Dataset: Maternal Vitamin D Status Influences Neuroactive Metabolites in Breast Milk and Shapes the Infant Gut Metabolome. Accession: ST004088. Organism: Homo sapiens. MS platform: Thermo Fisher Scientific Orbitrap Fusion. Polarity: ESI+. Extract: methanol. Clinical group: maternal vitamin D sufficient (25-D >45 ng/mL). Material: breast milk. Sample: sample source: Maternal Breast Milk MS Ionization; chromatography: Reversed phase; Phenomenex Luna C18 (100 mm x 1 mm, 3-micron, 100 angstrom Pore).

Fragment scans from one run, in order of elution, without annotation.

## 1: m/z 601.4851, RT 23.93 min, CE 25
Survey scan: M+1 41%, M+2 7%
(197.0114 25)
(198.9907 13)
(202.0777 13)
(213.0066 40)
(214.9859 43)
(229.0016 100)
(230.0017 11)
(267.0904 16)
(281.1061 17)
(283.0852 14)

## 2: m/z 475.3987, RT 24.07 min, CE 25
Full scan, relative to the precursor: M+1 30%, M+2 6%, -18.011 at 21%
(155.0190 13)
(171.0139 77)
(172.0136 5)
(194.0300 16)
(223.1181 5)
(239.1130 27)
(262.1289 6)
(391.3058 12)
(407.3011 5)
(475.3996 100)

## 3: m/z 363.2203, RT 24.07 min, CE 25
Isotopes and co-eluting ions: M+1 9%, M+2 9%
(197.0116 11)
(211.0273 38)
(213.0066 22)
(227.0221 75)
(228.0223 8)
(229.0014 61)
(230.0010 7)
(247.0116 7)
(281.1058 11)
(363.2202 100)

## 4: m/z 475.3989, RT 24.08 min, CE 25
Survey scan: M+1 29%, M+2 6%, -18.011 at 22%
(153.0034 27)
(155.0190 21)
(171.0139 100)
(172.0137 15)
(221.1024 12)
(239.1130 30)
(391.3057 13)
(392.3082 12)
(458.3909 9)
(475.3996 51)

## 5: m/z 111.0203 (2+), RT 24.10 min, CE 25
(69.0448 43)
(87.0041 47)
(88.0043 100)
(88.5032 21)
(97.0095 25)
(98.5120 15)
(99.5121 44)
(113.9636 39)
(115.9640 49)
(133.9746 21)

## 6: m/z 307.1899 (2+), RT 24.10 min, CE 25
(117.4113 30)
(123.6497 31)
(141.3991 27)
(155.0189 35)
(169.7927 26)
(171.0137 94)
(202.0777 82)
(239.1130 100)
(260.6001 29)
(335.5506 27)

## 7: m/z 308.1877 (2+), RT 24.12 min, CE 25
(110.2373 34)
(118.7629 33)
(151.6641 33)
(156.1850 33)
(171.0137 100)
(173.5443 44)
(202.0777 100)
(220.6429 33)
(410.2807 32)
(528.7639 34)

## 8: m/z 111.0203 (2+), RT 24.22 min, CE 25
(69.0448 57)
(87.0041 33)
(97.0095 100)
(98.5119 47)
(99.5121 41)
(108.5175 68)
(111.0203 48)
(113.9636 35)
(115.9640 52)
(133.9746 34)

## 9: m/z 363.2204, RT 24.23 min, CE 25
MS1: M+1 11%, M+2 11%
(211.0272 38)
(213.0063 15)
(227.0222 67)
(228.0223 9)
(229.0013 54)
(247.0118 18)
(250.0379 10)
(252.0176 11)
(281.1054 14)
(363.2201 100)

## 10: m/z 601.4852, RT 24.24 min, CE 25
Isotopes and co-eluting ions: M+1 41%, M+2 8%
(197.0117 8)
(198.9910 6)
(213.0066 14)
(214.9858 17)
(229.0015 44)
(267.0900 7)
(281.1057 8)
(283.0846 6)
(297.1008 5)
(601.4855 100)

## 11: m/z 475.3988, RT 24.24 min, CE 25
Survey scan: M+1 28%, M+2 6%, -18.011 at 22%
(155.0190 16)
(171.0139 100)
(172.0136 7)
(194.0300 22)
(223.1181 6)
(239.1129 32)
(262.1290 7)
(391.3058 13)
(407.3007 6)
(475.3996 92)

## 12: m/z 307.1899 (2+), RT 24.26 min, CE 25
(142.7988 32)
(168.6156 30)
(171.0141 94)
(173.5477 44)
(195.2320 28)
(202.0777 100)
(208.0900 34)
(239.1134 66)
(289.2007 38)
(307.1920 28)
